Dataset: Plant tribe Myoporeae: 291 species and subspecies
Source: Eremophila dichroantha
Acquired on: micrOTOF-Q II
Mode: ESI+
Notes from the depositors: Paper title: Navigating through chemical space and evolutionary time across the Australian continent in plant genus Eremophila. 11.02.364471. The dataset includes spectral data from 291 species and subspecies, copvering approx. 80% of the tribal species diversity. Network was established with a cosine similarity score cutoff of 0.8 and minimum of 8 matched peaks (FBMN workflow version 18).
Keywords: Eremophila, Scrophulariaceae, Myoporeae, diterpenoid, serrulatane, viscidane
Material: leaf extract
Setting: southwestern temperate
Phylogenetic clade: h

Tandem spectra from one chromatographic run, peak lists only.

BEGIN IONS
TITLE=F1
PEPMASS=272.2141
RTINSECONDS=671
67.052 7
81.070 12
93.070 12
95.086 31
103.050 8
105.071 18
107.084 9
109.100 63
110.109 6
119.086 100
120.087 11
121.097 7
123.118 60
124.119 6
133.100 22
147.114 27
148.120 6
161.138 8
202.991 5
203.179 89
204.184 5
END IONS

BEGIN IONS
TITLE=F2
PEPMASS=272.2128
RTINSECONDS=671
79.053 5
81.075 9
91.054 9
93.070 11
95.086 51
105.070 13
107.087 6
109.103 62
119.086 100
120.088 15
121.096 8
123.115 76
124.122 13
133.102 10
147.116 34
161.130 12
203.179 91
204.190 7
END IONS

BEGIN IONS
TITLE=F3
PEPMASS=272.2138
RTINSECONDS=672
67.054 3
69.070 6
79.056 7
81.069 15
85.067 4
91.054 5
93.072 8
95.086 23
105.074 4
107.085 7
109.101 50
119.085 100
120.090 11
121.103 8
123.118 48
124.120 7
133.103 10
134.107 3
135.117 5
139.131 3
147.120 21
148.116 5
156.095 3
161.132 11
163.142 5
203.180 55
204.180 13
END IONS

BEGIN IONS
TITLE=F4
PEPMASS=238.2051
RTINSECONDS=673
67.054 16
69.070 100
70.073 6
79.053 9
81.070 18
83.085 32
91.054 12
93.073 10
95.086 14
97.062 5
105.071 18
107.086 33
108.091 9
109.100 18
111.079 8
119.085 12
121.065 6
121.103 12
123.079 13
123.117 14
125.095 7
125.135 14
131.082 6
133.100 9
135.117 11
136.127 5
137.096 6
144.099 5
145.103 12
159.119 10
161.131 13
163.153 9
173.135 5
201.174 5
204.158 5
219.176 10
END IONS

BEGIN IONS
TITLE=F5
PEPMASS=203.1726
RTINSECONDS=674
65.038 4
67.053 19
68.057 2
69.070 7
77.039 6
79.054 16
81.071 34
83.080 2
91.054 17
93.071 20
95.085 29
96.087 3
103.049 3
105.069 45
106.073 5
107.086 15
109.101 33
117.068 5
119.085 100
120.090 13
121.101 11
123.117 21
131.088 6
133.100 21
134.104 2
135.113 5
145.104 11
147.116 25
148.123 5
149.130 2
159.116 5
160.124 6
161.130 4
173.131 4
188.170 2
203.176 3
END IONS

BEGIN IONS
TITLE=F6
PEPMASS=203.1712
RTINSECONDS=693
67.054 22
69.069 12
77.038 5
79.054 17
81.071 34
83.088 8
91.054 37
92.058 6
93.069 47
95.085 52
103.054 5
105.070 100
106.074 9
107.087 27
109.100 26
110.103 6
119.085 62
120.089 9
121.100 21
123.117 8
131.084 13
133.100 48
135.115 10
145.103 9
147.118 50
159.113 9
161.134 13
END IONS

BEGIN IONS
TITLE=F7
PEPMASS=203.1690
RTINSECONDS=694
67.055 29
69.068 12
79.053 25
81.068 60
82.072 6
91.053 65
93.069 48
95.087 67
95.126 9
96.089 7
103.053 9
105.068 100
106.079 8
107.084 40
109.101 26
117.072 6
118.074 6
119.084 93
120.091 8
121.101 12
123.117 22
129.067 6
131.086 24
133.101 50
135.118 13
145.099 26
146.105 12
147.117 66
148.121 7
159.119 6
160.121 6
161.133 13
END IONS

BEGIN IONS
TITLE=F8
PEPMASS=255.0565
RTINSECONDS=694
79.049 67
93.071 77
109.101 35
119.086 100
121.102 35
131.053 43
133.109 47
145.097 41
147.115 79
153.020 83
159.118 51
177.122 50
201.169 39
215.196 43
END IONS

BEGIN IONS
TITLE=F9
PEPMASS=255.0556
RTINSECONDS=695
69.069 27
91.053 41
95.083 30
103.054 49
105.037 27
105.069 65
107.097 55
119.086 75
121.096 46
131.082 36
133.097 90
135.001 31
135.121 29
137.100 27
145.104 46
153.019 97
159.113 81
161.131 100
189.164 32
201.166 29
219.167 41
END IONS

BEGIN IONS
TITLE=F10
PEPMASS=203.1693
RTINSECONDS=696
67.054 24
69.071 5
77.037 10
79.053 19
80.063 7
81.069 51
82.074 6
91.054 43
93.070 32
95.085 65
105.070 100
106.075 11
107.085 22
109.103 26
117.072 9
119.087 60
120.088 6
121.102 16
123.113 10
131.085 11
133.099 22
135.118 7
145.098 13
147.117 51
148.119 9
160.130 7
161.130 13
187.151 5
188.161 6
END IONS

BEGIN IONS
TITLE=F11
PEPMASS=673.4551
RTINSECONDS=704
81.070 5
95.087 6
107.093 3
109.100 12
111.079 3
121.100 3
123.116 6
125.060 3
135.087 3
135.116 4
149.133 4
151.074 8
159.114 3
163.148 8
164.157 3
173.132 3
177.088 13
177.161 3
191.106 3
205.123 5
213.161 3
219.143 4
231.146 6
245.149 15
255.209 16
256.211 6
259.218 3
265.189 4
273.223 9
283.205 36
284.209 10
301.215 100
302.217 34
303.215 3
319.225 41
320.225 11
END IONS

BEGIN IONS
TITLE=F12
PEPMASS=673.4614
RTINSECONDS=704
95.086 5
107.085 4
109.101 9
110.102 3
133.100 3
135.116 3
137.129 4
149.139 6
151.075 10
151.159 3
159.117 3
161.128 3
163.145 6
177.094 7
189.101 3
191.106 4
205.120 4
205.153 3
207.133 6
217.124 3
225.165 3
227.127 4
245.160 8
246.146 3
255.208 18
256.213 6
256.242 5
257.219 3
273.223 11
283.209 25
301.217 100
302.216 28
303.221 3
319.226 49
320.229 8
321.230 3
END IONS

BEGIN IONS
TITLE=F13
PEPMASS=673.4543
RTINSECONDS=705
81.068 5
95.085 9
109.102 7
121.102 5
123.121 6
125.059 4
137.131 3
147.116 3
151.075 14
159.115 3
163.149 4
165.086 3
175.139 3
177.090 10
177.159 5
191.108 7
193.120 3
199.145 3
205.127 5
207.138 4
215.134 3
215.180 3
217.122 3
219.164 3
231.135 4
245.152 11
255.209 19
256.210 5
273.223 8
283.205 38
284.208 10
301.216 100
302.218 22
303.220 4
319.228 37
320.228 8
END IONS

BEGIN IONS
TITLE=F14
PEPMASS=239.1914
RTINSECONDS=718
67.053 14
69.069 12
79.053 9
81.069 39
83.087 7
85.063 6
91.056 28
93.070 31
94.079 5
95.086 28
97.064 5
99.078 8
105.070 62
106.073 10
107.085 100
109.100 59
110.103 12
119.087 44
121.102 23
121.143 5
123.116 17
133.101 48
134.101 6
135.119 8
145.096 5
146.110 7
147.116 76
148.120 9
150.156 6
151.123 9
161.135 22
163.148 38
164.149 5
203.181 21
204.187 10
222.182 5
END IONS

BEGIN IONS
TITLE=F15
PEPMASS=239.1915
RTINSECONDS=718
67.052 6
68.057 6
69.069 9
79.054 20
81.068 19
82.078 6
83.085 6
85.064 7
91.053 23
93.071 29
93.112 4
95.084 28
96.092 5
99.082 8
105.070 64
106.070 8
107.085 100
107.142 4
108.087 11
109.101 26
110.106 8
117.070 4
119.085 28
121.101 24
123.116 11
124.121 6
133.102 25
135.113 12
147.116 59
148.123 9
151.111 5
161.130 20
162.137 5
163.145 38
164.155 6
203.177 19
END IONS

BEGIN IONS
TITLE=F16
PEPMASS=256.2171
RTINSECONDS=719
67.055 8
67.091 5
69.070 14
71.047 9
77.038 6
79.053 10
81.070 42
82.074 5
83.084 11
85.064 5
91.053 19
93.068 47
95.086 40
105.071 37
106.072 7
107.086 100
108.089 12
109.100 41
111.097 5
119.087 21
121.101 46
123.117 17
132.094 5
133.102 30
134.104 5
135.123 13
147.116 69
149.147 5
161.128 34
163.146 52
164.156 9
177.159 5
203.179 45
204.182 10
221.185 5
END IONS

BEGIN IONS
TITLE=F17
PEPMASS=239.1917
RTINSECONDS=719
67.058 10
69.069 16
71.048 10
79.053 24
81.069 38
85.063 6
91.053 20
93.069 53
95.086 36
105.070 80
106.072 9
107.085 100
108.088 10
109.101 46
110.103 8
110.129 6
113.092 8
119.086 37
120.083 6
121.101 36
123.116 18
131.081 6
133.101 40
135.118 8
145.102 11
147.117 90
148.123 8
149.133 8
151.110 5
160.118 6
161.133 30
163.150 48
164.153 7
178.170 5
203.178 41
204.177 7
END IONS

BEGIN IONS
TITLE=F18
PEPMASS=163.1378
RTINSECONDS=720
67.060 1
77.038 16
78.040 1
79.053 6
86.058 2
91.055 6
93.069 5
102.048 2
103.054 100
104.058 12
105.071 2
106.080 1
107.085 2
131.049 10
131.100 2
132.051 1
END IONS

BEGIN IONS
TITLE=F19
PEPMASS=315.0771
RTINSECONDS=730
91.050 4
149.018 6
227.074 9
272.075 11
273.099 5
300.063 100
301.066 25
END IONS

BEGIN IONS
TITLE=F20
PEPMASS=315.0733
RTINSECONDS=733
79.052 6
272.069 16
300.061 100
301.061 17
END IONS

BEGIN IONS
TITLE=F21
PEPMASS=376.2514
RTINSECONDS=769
57.067 15
125.075 18
209.136 27
210.130 33
218.129 22
292.206 55
293.183 100
294.188 17
302.180 97
303.189 19
358.249 29
END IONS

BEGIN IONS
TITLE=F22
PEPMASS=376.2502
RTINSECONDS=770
121.162 8
147.113 8
191.120 8
208.144 8
209.128 47
218.124 18
219.124 15
275.173 22
285.160 8
292.202 79
292.322 9
292.887 8
293.190 64
294.196 18
302.188 100
303.187 20
358.247 20
END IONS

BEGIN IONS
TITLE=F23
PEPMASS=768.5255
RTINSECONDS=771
376.257 100
377.260 19
378.262 2
393.287 68
394.291 20
395.305 4
461.349 3
680.765 2
END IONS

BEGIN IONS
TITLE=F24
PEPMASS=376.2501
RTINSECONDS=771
125.070 4
139.073 4
208.141 9
209.132 38
210.123 4
218.132 8
219.113 5
274.191 4
275.175 23
292.200 78
293.190 80
294.188 16
302.186 100
303.189 24
348.252 6
358.251 19
359.263 5
END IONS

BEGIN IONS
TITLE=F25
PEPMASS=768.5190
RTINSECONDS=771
376.257 100
376.406 4
377.262 32
377.358 2
378.246 3
393.281 77
394.286 18
395.295 2
395.342 4
460.940 2
END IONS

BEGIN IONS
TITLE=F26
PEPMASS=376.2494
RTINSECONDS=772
208.144 6
209.131 40
218.128 11
219.112 6
275.177 15
292.202 84
293.190 77
294.194 14
302.188 100
303.189 15
358.248 19
359.240 5
359.287 5
END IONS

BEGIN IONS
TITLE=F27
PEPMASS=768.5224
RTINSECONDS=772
376.258 100
377.257 30
378.260 4
393.287 67
394.284 22
394.468 2
395.287 5
611.709 2
751.485 2
END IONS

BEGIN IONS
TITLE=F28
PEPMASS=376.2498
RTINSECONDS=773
102.090 4
126.059 4
208.143 8
209.132 25
210.125 10
218.126 8
219.118 5
275.173 10
292.202 64
293.188 68
294.191 12
302.185 100
303.188 19
358.246 10
359.248 5
END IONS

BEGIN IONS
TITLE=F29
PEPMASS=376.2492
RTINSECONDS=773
125.064 5
208.143 13
209.124 39
210.128 8
218.122 10
219.113 7
275.171 11
292.201 79
293.188 71
294.191 11
294.238 4
302.185 100
303.187 20
358.245 18
359.246 8
END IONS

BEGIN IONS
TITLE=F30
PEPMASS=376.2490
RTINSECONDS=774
125.071 6
126.057 4
208.141 5
209.129 33
210.123 4
218.134 8
219.118 7
275.175 9
276.173 4
292.203 56
293.188 66
294.190 20
302.187 100
303.190 18
358.247 15
359.253 5
END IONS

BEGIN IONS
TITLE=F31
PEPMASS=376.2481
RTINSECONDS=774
208.149 7
209.130 41
210.122 7
218.125 6
219.110 5
275.172 14
292.204 80
293.188 57
294.188 11
302.186 100
303.188 28
358.247 16
359.250 5
END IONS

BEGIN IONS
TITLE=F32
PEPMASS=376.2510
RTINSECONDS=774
209.128 48
210.121 9
218.127 6
275.177 16
292.201 62
293.189 63
294.188 19
302.185 100
303.191 21
358.252 19
359.245 5
END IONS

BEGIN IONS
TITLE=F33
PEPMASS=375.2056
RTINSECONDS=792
67.054 44
83.051 84
95.050 100
131.060 42
147.051 44
202.128 40
233.155 41
275.175 36
292.209 87
293.184 87
302.203 64
302.271 41
END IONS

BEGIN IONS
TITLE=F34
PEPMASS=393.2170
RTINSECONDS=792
95.048 7
121.101 4
133.099 11
173.123 4
175.153 7
188.126 4
191.140 10
192.157 4
219.155 6
297.171 7
376.256 100
377.258 26
378.268 5
END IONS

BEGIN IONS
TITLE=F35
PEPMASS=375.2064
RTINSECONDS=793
67.054 19
83.049 62
95.049 100
107.088 15
119.081 21
121.098 20
133.101 14
135.078 15
161.127 14
173.137 15
175.148 15
177.126 22
185.099 24
191.138 44
193.158 18
201.127 62
209.131 28
221.107 19
241.206 19
292.192 50
293.184 46
294.194 21
297.194 17
298.180 16
302.186 42
315.197 61
316.198 17
358.248 19
END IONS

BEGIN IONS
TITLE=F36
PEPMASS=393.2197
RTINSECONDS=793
95.049 10
95.087 8
133.113 6
141.053 6
146.095 5
173.136 5
175.110 6
191.142 16
192.149 6
201.126 13
203.154 4
209.152 5
219.140 17
220.141 8
241.196 4
255.154 7
297.169 13
297.206 8
302.194 6
376.258 100
377.268 24
END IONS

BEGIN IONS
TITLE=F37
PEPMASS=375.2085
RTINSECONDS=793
67.054 19
69.070 8
83.048 58
83.087 10
95.049 100
95.085 17
113.095 12
117.065 8
119.090 11
125.073 12
133.104 11
147.045 7
147.081 11
173.130 20
175.148 7
177.131 13
191.142 45
192.146 11
193.155 10
201.127 59
202.127 8
202.161 8
209.125 10
241.187 12
243.175 8
269.194 14
279.167 8
287.194 16
292.205 19
293.189 25
297.183 15
302.190 24
315.187 30
315.223 16
316.198 14
333.208 10
END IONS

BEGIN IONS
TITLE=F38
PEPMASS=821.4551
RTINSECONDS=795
95.067 3
113.096 12
119.085 4
175.147 8
191.144 3
201.130 13
203.141 5
205.149 9
219.134 4
231.135 3
237.152 6
247.133 3
251.164 5
255.157 6
265.143 3
287.191 3
297.170 41
298.180 5
309.168 18
310.179 6
315.195 18
316.192 7
323.190 5
323.249 3
333.214 12
334.216 3
347.217 4
357.204 15
358.199 4
375.214 100
376.220 19
377.217 3
393.224 34
393.330 5
394.239 7
548.153 3
END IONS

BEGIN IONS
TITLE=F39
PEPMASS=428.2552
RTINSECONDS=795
95.050 68
95.083 22
96.053 10
113.095 67
114.099 9
119.082 22
133.104 14
161.135 9
175.151 35
177.065 10
177.131 13
191.143 67
192.143 15
193.156 15
201.126 100
202.133 15
203.140 14
209.152 12
219.139 52
231.143 20
237.145 27
238.150 16
247.135 14
251.162 17
255.160 11
269.184 31
270.186 11
274.195 8
297.172 78
298.172 11
315.193 38
316.196 13
333.210 13
347.224 10
375.213 50
376.217 13
END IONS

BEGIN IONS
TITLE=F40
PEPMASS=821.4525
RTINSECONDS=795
113.095 26
141.051 4
149.097 3
175.147 6
177.122 3
201.127 12
203.141 4
205.155 6
231.141 6
237.141 7
245.157 4
251.163 3
255.156 8
257.930 4
281.188 5
287.197 7
297.170 43
298.169 5
309.165 22
310.183 6
315.191 25
316.207 4
323.176 7
327.187 3
333.206 19
334.216 5
357.206 16
358.210 6
375.216 100
376.219 22
376.302 7
377.253 3
378.750 3
393.226 52
394.231 12
411.247 5
END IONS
